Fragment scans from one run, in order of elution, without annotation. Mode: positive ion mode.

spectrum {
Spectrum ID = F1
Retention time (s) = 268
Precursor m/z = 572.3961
m/z	Abund
89.060	22
102.066	15
111.073	9
124.069	9
138.125	12
164.919	10
166.121	47
177.112	17
184.132	64
185.145	9
314.777	10
358.952	11
570.218	9
572.393	100
}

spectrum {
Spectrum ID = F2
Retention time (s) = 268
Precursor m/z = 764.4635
m/z	Abund
89.062	8
133.084	7
142.938	7
143.105	8
177.112	11
243.158	7
258.158	29
275.171	9
318.183	11
343.165	21
574.673	7
748.447	7
762.453	49
764.457	100
}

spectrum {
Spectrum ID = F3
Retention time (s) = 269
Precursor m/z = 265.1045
m/z	Abund
93.070	8
110.977	8
149.135	8
154.125	12
172.951	8
173.137	9
202.075	9
204.100	11
218.152	10
222.125	8
229.143	7
241.125	12
255.132	9
265.103	100
}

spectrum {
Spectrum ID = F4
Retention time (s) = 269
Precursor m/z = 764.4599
m/z	Abund
89.057	14
126.092	13
131.089	7
143.107	9
145.105	7
154.118	11
168.099	8
254.145	8
258.162	41
329.189	9
343.163	24
582.197	8
762.448	28
764.458	100
}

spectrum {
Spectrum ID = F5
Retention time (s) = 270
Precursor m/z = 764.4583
m/z	Abund
126.091	4
181.095	4
258.161	21
259.157	6
275.176	11
300.199	5
318.182	5
343.165	9
345.143	5
622.359	4
638.374	4
664.058	4
762.436	24
764.462	100
}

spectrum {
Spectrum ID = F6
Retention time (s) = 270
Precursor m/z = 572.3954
m/z	Abund
89.060	26
133.087	38
138.126	21
166.121	52
171.960	10
177.114	22
184.133	90
188.107	11
245.191	10
325.203	10
526.192	9
535.329	11
541.324	10
572.392	100
}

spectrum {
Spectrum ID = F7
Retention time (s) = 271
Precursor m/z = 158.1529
m/z	Abund
74.932	5
102.097	9
115.963	6
125.004	7
135.947	6
146.995	5
152.980	12
158.153	100
}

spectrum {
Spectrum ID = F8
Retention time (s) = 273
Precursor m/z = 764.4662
m/z	Abund
126.085	6
191.076	7
206.116	8
258.161	27
259.166	7
318.181	11
343.167	17
352.673	6
506.324	6
565.348	6
579.356	10
761.428	8
762.443	32
764.459	100
}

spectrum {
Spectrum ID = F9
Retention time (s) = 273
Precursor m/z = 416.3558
m/z	Abund
102.069	11
147.080	11
161.134	14
213.154	12
244.137	14
255.214	13
272.178	12
278.876	14
357.098	12
357.141	11
385.430	15
398.339	14
400.333	12
416.352	100
}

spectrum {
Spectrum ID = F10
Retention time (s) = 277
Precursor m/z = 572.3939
m/z	Abund
89.059	42
133.087	14
137.097	15
149.076	12
166.121	79
167.127	11
184.135	68
221.140	12
417.906	11
531.786	14
569.312	11
569.415	11
570.279	18
572.393	100
}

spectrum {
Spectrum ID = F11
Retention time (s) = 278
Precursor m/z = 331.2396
m/z	Abund
74.902	10
86.093	6
125.060	7
135.008	6
149.132	7
151.127	8
177.105	7
178.122	11
195.142	7
206.157	10
225.185	10
229.087	8
282.227	7
331.236	100
}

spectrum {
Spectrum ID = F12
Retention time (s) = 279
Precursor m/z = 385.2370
m/z	Abund
121.100	19
143.084	6
149.098	5
161.099	8
171.117	8
213.125	8
214.126	7
231.143	7
243.130	7
263.165	6
323.148	22
367.225	10
383.167	70
385.239	100
}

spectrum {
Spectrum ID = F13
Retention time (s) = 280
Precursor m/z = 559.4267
m/z	Abund
111.084	19
117.091	100
135.105	14
175.135	68
195.064	14
233.172	36
259.121	16
321.213	14
349.252	22
350.263	30
541.398	66
542.404	14
543.401	16
559.425	46
}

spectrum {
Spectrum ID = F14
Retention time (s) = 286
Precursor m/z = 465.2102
m/z	Abund
147.114	16
161.134	8
203.143	17
205.159	7
217.126	6
225.130	9
263.137	6
285.186	6
345.167	19
355.121	6
405.183	11
453.994	6
463.270	10
465.212	100
}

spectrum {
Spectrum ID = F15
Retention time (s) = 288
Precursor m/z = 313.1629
m/z	Abund
133.102	8
151.111	10
155.971	11
177.026	6
227.142	11
232.096	7
233.094	8
250.158	7
260.945	8
269.056	7
282.966	7
284.109	6
311.178	15
313.161	100
}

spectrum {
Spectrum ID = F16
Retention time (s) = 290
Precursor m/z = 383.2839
m/z	Abund
171.138	100
172.141	13
365.251	12
}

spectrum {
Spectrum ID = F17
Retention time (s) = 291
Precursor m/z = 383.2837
m/z	Abund
171.138	100
172.141	11
365.254	11
}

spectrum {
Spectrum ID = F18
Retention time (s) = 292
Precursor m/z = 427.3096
m/z	Abund
171.138	100
172.142	11
409.278	16
410.284	4
}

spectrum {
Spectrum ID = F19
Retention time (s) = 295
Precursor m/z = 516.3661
m/z	Abund
89.060	4
133.085	4
171.138	100
172.141	11
497.331	20
498.336	5
514.357	23
}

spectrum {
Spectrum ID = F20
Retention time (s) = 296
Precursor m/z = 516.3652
m/z	Abund
89.060	4
133.086	4
171.138	100
172.141	12
497.332	17
498.335	5
514.359	22
}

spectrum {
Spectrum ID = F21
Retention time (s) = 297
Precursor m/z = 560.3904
m/z	Abund
89.060	5
133.086	6
171.138	100
172.141	11
541.359	25
542.363	7
558.385	51
560.391	3
}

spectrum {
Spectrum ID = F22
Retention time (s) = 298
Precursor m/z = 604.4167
m/z	Abund
89.060	6
133.086	5
171.138	100
172.142	12
585.385	15
586.388	5
602.411	48
604.421	4
}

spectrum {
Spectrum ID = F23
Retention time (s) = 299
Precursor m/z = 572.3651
m/z	Abund
103.037	7
171.138	100
172.140	13
555.334	9
572.367	44
}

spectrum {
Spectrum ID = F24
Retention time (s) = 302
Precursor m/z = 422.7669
m/z	Abund
89.061	4
109.101	6
127.112	10
133.086	7
161.065	5
166.084	4
171.138	100
172.143	14
175.098	4
177.111	4
188.104	4
251.158	4
391.143	4
392.148	3
}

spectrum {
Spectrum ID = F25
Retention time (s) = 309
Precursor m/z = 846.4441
m/z	Abund
119.085	53
120.088	6
135.079	19
136.084	4
281.138	12
415.211	100
416.213	30
417.217	4
432.239	38
433.241	10
434.243	4
437.193	33
438.195	4
}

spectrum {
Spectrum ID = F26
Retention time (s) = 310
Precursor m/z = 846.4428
m/z	Abund
119.085	47
120.088	5
135.081	16
281.136	14
282.139	4
415.211	100
416.215	27
417.219	6
432.237	38
433.241	13
437.194	28
}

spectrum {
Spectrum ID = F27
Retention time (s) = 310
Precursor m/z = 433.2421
m/z	Abund
107.084	4
111.043	3
119.085	100
120.089	4
129.054	4
135.080	34
136.083	10
147.067	3
281.138	14
415.214	29
416.215	13
}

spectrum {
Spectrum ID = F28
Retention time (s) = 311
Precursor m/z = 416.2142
m/z	Abund
107.085	3
119.085	100
120.089	10
135.081	14
}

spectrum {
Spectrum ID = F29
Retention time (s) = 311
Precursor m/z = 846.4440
m/z	Abund
119.085	59
120.089	8
129.051	6
135.081	26
147.067	8
281.141	21
415.075	4
415.212	100
416.212	31
430.256	6
432.238	37
433.246	6
434.252	5
437.193	28
}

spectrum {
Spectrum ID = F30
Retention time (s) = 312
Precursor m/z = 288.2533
m/z	Abund
85.064	9
88.076	29
93.065	6
102.056	8
106.084	100
116.072	9
145.097	4
149.130	7
227.203	39
228.121	8
231.142	10
252.204	5
271.253	10
288.255	68
}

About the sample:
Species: Homo sapiens
MS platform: maXis impact HD
Extract: 90% ethanol-water
Method: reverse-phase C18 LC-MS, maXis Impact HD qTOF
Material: stool (fecal swab)
Study: American Gut Phase 1 - Metabolomics
